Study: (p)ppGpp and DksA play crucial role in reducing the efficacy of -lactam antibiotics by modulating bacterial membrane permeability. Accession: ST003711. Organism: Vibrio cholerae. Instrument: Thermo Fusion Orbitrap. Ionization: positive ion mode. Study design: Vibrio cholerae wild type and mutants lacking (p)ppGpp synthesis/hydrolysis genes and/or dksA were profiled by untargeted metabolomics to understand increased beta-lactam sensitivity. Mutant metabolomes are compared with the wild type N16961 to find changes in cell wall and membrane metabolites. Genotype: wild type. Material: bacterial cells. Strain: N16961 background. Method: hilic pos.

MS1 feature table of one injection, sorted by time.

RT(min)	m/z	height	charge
1.49	398.313	1.2e4	-
1.49	217.105	9.9e3	-
1.49	212.149	9.9e3	-
1.49	235.077	6.8e3	-
1.52	122.925	5.4e4	-
1.52	320.717	5.3e4	-
1.52	164.935	4.1e4	-
1.52	231.099	3.8e4	-
1.52	566.428	3.7e4	1
1.52	318.720	3.6e4	-
1.52	472.576	2.6e4	-
1.52	138.091	2.6e4	-
1.52	414.618	2.5e4	-
1.52	79.990	2.5e4	-
1.52	560.486	2.2e4	-
1.52	262.238	2.2e4	-
1.52	454.605	2.1e4	-
1.52	546.509	1.8e4	-
1.52	220.902	1.8e4	-
1.52	176.875	1.7e4	-
1.52	173.128	1.5e4	-
1.52	164.093	1.5e4	-
1.52	491.299	1.4e4	-
1.52	380.672	1.3e4	-
1.52	505.184	1.2e4	-
1.52	123.135	1.2e4	-
1.52	184.144	1.0e4	-
1.52	273.803	9.4e3	-
1.52	133.086	8.7e3	-
1.52	123.070	8.5e3	-
1.52	710.348	8.3e3	-
1.52	115.087	8.1e3	-
1.52	512.504	7.0e3	-
1.52	144.102	6.5e3	-
1.52	141.164	6.4e3	-
1.52	182.092	6.0e3	-
1.55	189.052	8.6e4	-
1.55	234.917	7.3e4	-
1.55	296.135	6.9e4	1
1.55	338.688	6.6e4	-
1.55	138.938	5.8e4	-
1.55	394.649	5.4e4	-
1.55	410.623	5.2e4	-
1.55	264.755	4.8e4	-
1.55	186.828	4.7e4	-
1.55	468.582	4.5e4	-
1.55	244.787	4.1e4	-
1.55	486.553	4.1e4	-
1.55	470.579	4.0e4	-
1.55	313.214	3.8e4	-
1.55	484.556	3.7e4	-
1.55	322.714	3.2e4	-
1.55	544.512	3.1e4	-
1.55	488.551	2.8e4	-
1.55	408.626	2.7e4	-
1.55	392.652	2.6e4	-
1.55	299.198	2.4e4	-
1.55	558.488	2.1e4	-
1.55	452.608	2.1e4	-
1.55	398.644	2.0e4	-
1.55	437.642	1.8e4	-
1.55	378.675	1.8e4	-
1.55	248.781	1.8e4	-
1.55	170.854	1.6e4	-
1.55	634.418	1.6e4	-
1.55	526.541	1.5e4	-
1.55	694.374	1.5e4	-
1.55	692.377	1.5e4	-
1.55	616.447	1.4e4	-
1.55	173.078	1.4e4	-
1.55	304.743	1.4e4	-
1.55	89.060	1.3e4	-
1.55	679.512	1.3e4	-
1.55	365.707	1.3e4	-
1.55	330.239	1.3e4	-
1.55	435.645	1.2e4	-
1.55	564.481	1.2e4	-
1.55	266.753	1.1e4	-
1.55	548.506	1.1e4	-
1.55	376.678	1.1e4	-
1.55	184.181	1.1e4	-
1.55	316.223	1.1e4	-
1.55	540.517	1.0e4	-
1.55	569.534	1.0e4	-
1.55	123.043	1.0e4	-
1.55	537.166	9.9e3	-
1.55	632.421	9.8e3	-
1.55	202.107	9.6e3	-
1.55	604.468	9.0e3	-
1.55	291.775	8.4e3	-
1.55	136.076	7.9e3	-
1.55	450.611	7.9e3	-
1.55	493.604	7.6e3	-
1.55	242.795	7.2e3	-
1.55	818.360	7.1e3	-
1.55	927.316	7.0e3	-
1.55	990.104	6.3e3	-
1.55	139.148	5.8e3	-
1.58	124.052	7.7e4	-
1.58	334.693	6.7e4	-
1.58	412.621	4.9e4	-
1.58	151.097	4.8e4	-
1.58	246.784	4.1e4	-
1.58	396.647	4.0e4	-
1.58	96.922	3.5e4	-
1.58	188.825	3.0e4	-
1.58	218.943	2.9e4	-
1.58	119.061	2.2e4	-
1.58	482.559	1.7e4	-
1.58	618.444	1.6e4	-
1.58	620.442	1.6e4	-
1.58	271.806	1.5e4	-
1.58	168.123	1.4e4	-
1.58	528.538	1.4e4	-
1.58	439.640	1.3e4	-
1.58	511.575	1.3e4	-
1.58	324.712	1.2e4	-
1.58	199.169	1.0e4	-
1.58	513.572	1.0e4	-
1.58	115.050	1.0e4	-
1.58	134.081	8.9e3	-
1.58	445.120	7.7e3	-
1.58	282.279	7.2e3	-
1.58	382.670	6.7e3	-
1.58	638.413	5.9e3	-
1.61	139.915	4.6e4	-
1.61	116.891	3.5e4	-
1.61	363.710	2.5e4	-
1.61	271.131	2.5e4	-
1.61	159.113	2.1e4	-
1.61	542.514	2.0e4	-
1.61	466.585	1.9e4	-
1.61	562.483	1.8e4	-
1.61	345.738	1.3e4	-
1.61	497.598	1.3e4	-
1.61	131.118	1.2e4	-
1.61	96.045	1.2e4	-
1.61	602.471	1.0e4	-
1.61	124.087	9.7e3	-
1.61	309.227	9.6e3	-
1.61	413.217	7.7e3	-
1.61	509.578	7.6e3	-
1.61	293.175	6.8e3	-
1.61	204.928	6.7e3	-
1.61	153.127	6.3e3	-
1.64	289.777	2.6e4	-
1.64	421.668	1.7e4	-
1.64	122.694	1.5e4	-
1.64	123.419	1.4e4	-
1.64	98.919	1.4e4	-
1.64	495.601	1.3e4	-
1.64	419.671	1.1e4	-
1.64	474.574	1.0e4	-
1.64	490.548	1.0e4	-
1.64	530.535	1.0e4	-
1.64	416.616	7.7e3	-
1.64	573.528	6.6e3	-
1.64	678.400	6.4e3	-
1.64	283.225	6.1e3	-
1.67	287.780	3.2e4	-
1.67	402.394	2.7e4	-
1.67	213.847	2.6e4	-
1.67	361.712	2.2e4	-
1.67	347.736	1.7e4	-
1.67	456.602	1.1e4	-
1.67	354.285	1.1e4	-
1.67	124.923	1.1e4	-
1.67	571.531	1.0e4	-
1.67	284.805	1.0e4	-
1.67	104.992	9.2e3	-
1.67	564.338	8.7e3	-
1.67	302.746	8.3e3	-
1.67	141.913	8.3e3	-
1.67	269.100	8.3e3	-
1.67	368.242	8.1e3	-
1.67	104.071	7.5e3	-
1.67	286.803	7.1e3	-
1.67	381.217	6.2e3	-
1.70	374.363	6.9e4	1
1.70	340.685	2.4e4	-
1.70	297.058	2.4e4	-
1.70	402.212	8.7e3	-
1.70	172.851	8.7e3	-
1.70	337.314	8.4e3	-
1.70	108.056	8.3e3	-
1.70	284.295	7.1e3	-
1.70	354.226	6.8e3	-
1.70	269.211	6.2e3	-
1.72	192.159	8.1e4	1
1.72	346.332	6.6e4	1
1.72	863.567	1.2e4	-
1.72	864.528	1.2e4	-
1.72	857.575	1.2e4	-
1.72	297.240	1.0e4	-
1.72	880.502	9.7e3	-
1.72	866.525	9.7e3	-
1.72	882.500	9.3e3	-
1.72	300.093	8.4e3	-
1.72	884.497	7.6e3	-
1.72	436.254	7.4e3	-
